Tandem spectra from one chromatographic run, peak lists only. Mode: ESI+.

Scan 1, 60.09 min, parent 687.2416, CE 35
strong (>30%): 655.3067 656.2924

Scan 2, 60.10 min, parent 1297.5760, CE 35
strong (>30%): 649.2665 650.3152
medium (5-30%): 451.4395 480.2312 494.0090 600.3247 617.5162 618.1531 1033.3722 1056.7922 1122.6479 1266.6379 1268.0962 1280.3519

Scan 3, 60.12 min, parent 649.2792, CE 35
strong (>30%): 617.2933
medium (5-30%): 525.2905 616.5905
weak (<5%): 493.2728

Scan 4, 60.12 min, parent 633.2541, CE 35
strong (>30%): 589.2619 615.3711
weak (<5%): 614.4890

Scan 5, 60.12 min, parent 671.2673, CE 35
strong (>30%): 639.2686

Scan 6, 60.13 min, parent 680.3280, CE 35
strong (>30%): 648.2203 662.3366
medium (5-30%): 272.1396 493.1970 494.3988 525.5914 526.2975 527.4966 562.3792 575.3633 618.6667 630.4418 636.4142 639.2906 642.5009 649.0658 651.5125 661.3593
weak (<5%): 399.8722 402.9153 491.0637 515.3546 519.5178 632.3500 634.3630

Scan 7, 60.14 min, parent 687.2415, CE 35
strong (>30%): 655.2902 656.2947

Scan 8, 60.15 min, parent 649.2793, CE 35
strong (>30%): 617.3094
medium (5-30%): 525.2829 616.5036
weak (<5%): 493.3132

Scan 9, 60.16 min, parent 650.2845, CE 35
strong (>30%): 617.2548
medium (5-30%): 525.2956 618.2464

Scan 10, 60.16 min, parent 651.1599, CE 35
strong (>30%): 618.2302
medium (5-30%): 271.1803 526.3160 619.2232

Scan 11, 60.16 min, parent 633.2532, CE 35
strong (>30%): 589.1895 615.2122

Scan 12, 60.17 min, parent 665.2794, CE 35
strong (>30%): 535.2900 541.1182 632.6686 633.3076 647.4734
medium (5-30%): 327.2084 359.0791 387.2699 467.3044 499.1594 509.2014 511.3564 517.3950 525.2925 527.2929 534.3419 589.4029 615.3406 646.6447
weak (<5%): 305.2336 459.1626 529.1703

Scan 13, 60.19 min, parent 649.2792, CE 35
strong (>30%): 617.3062
medium (5-30%): 525.2911 616.5657
weak (<5%): 493.3154

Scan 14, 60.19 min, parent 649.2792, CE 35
strong (>30%): 617.2675
medium (5-30%): 525.2969
weak (<5%): 618.2248

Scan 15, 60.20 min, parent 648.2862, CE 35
strong (>30%): 616.2843
medium (5-30%): 524.1829 615.4083
weak (<5%): 525.2750

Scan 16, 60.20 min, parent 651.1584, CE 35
strong (>30%): 618.2251
medium (5-30%): 271.1686 519.1906 526.2585 619.2681

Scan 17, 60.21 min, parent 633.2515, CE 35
strong (>30%): 589.1925 615.3815
medium (5-30%): 614.5890

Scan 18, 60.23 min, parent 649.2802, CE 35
strong (>30%): 617.2823
medium (5-30%): 525.3332
weak (<5%): 493.3212

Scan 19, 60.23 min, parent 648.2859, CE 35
strong (>30%): 616.3188
medium (5-30%): 524.2757 525.2894 615.5115

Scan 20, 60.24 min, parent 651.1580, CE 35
strong (>30%): 618.2512
medium (5-30%): 271.1036 519.1906 526.2532 619.2706

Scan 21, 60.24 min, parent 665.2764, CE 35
strong (>30%): 541.1672 633.3438 647.2878
medium (5-30%): 301.2653 327.1968 358.9965 467.2957 499.0894 509.3666 511.2468 517.4587 534.6159 535.3850 588.8091 589.4562 615.2907 632.3919 646.4985
weak (<5%): 305.1686 387.0368 527.3934 621.5135

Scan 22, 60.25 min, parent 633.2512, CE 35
strong (>30%): 589.4581 590.4008 616.2505
medium (5-30%): 615.2499

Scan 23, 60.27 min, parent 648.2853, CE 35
strong (>30%): 616.1807
medium (5-30%): 524.1399 525.2870

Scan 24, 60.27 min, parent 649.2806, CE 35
strong (>30%): 271.0663 519.1674 618.2466 619.2941
medium (5-30%): 526.2776
weak (<5%): 565.1472

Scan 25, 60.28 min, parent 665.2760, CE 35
strong (>30%): 541.2908 632.6517 633.3384 647.3860
medium (5-30%): 327.1381 359.0438 467.1732 479.2140 499.1853 509.3973 511.4208 534.6156 535.3713 540.5204 589.2797 615.3536 621.1841 646.5737
weak (<5%): 305.2239 387.2162 517.4575 525.3703 587.9008

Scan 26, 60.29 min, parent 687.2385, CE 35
strong (>30%): 655.2930
medium (5-30%): 654.2712
weak (<5%): 643.2542

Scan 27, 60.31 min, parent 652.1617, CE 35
strong (>30%): 271.0812 519.1437 619.3477
medium (5-30%): 272.0782 520.2111 565.1516 618.7245 620.4113

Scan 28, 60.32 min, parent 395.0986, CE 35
strong (>30%): 147.0004
medium (5-30%): 118.8994 165.0335 231.1417 291.0779 377.3290

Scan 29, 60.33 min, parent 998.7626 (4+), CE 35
strong (>30%): 781.1012 914.6990 917.1262 1078.9010 1079.7531 1128.9553 1129.5563 1186.1697 1215.0635 1216.0377
medium (5-30%): 485.3726 731.0754 749.5028 810.1968 858.4551 866.8329 867.6128 915.8055 918.1024 947.8616 1005.0980 1035.4192 1081.1462 1085.5793 1128.3540 1130.2617 1149.5662 1186.8862 1213.7578 1232.6063 1248.3826 1249.4629 1264.8621 1370.6687 1371.3519 1372.0695

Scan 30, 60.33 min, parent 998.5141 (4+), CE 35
strong (>30%): 781.0040 914.3455 916.9462 1078.4554 1079.2609 1129.3073 1185.9788 1214.8613 1215.6917 1370.8799
medium (5-30%): 674.2195 749.3169 781.9191 809.2437 867.1268 915.0809 916.1062 917.6277 947.2268 982.6785 1035.4945 1081.3878 1128.4958 1130.3005 1185.3174 1186.5874 1213.6292 1216.3480 1230.2646 1230.9666 1247.8020 1248.7799 1249.6895 1264.8928 1371.6713 1461.7812

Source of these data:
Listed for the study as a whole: Petroselinum crispum, blank sample
MS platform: LTQ-FT (Thermo Fisher Scientific)
This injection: cultivar: Paramount; treatment: cultivation shelf grown, 15N labeled; tissue: shoot; organism: Petroselinum crispum
Study: LC-MS analysis of parsley
Repository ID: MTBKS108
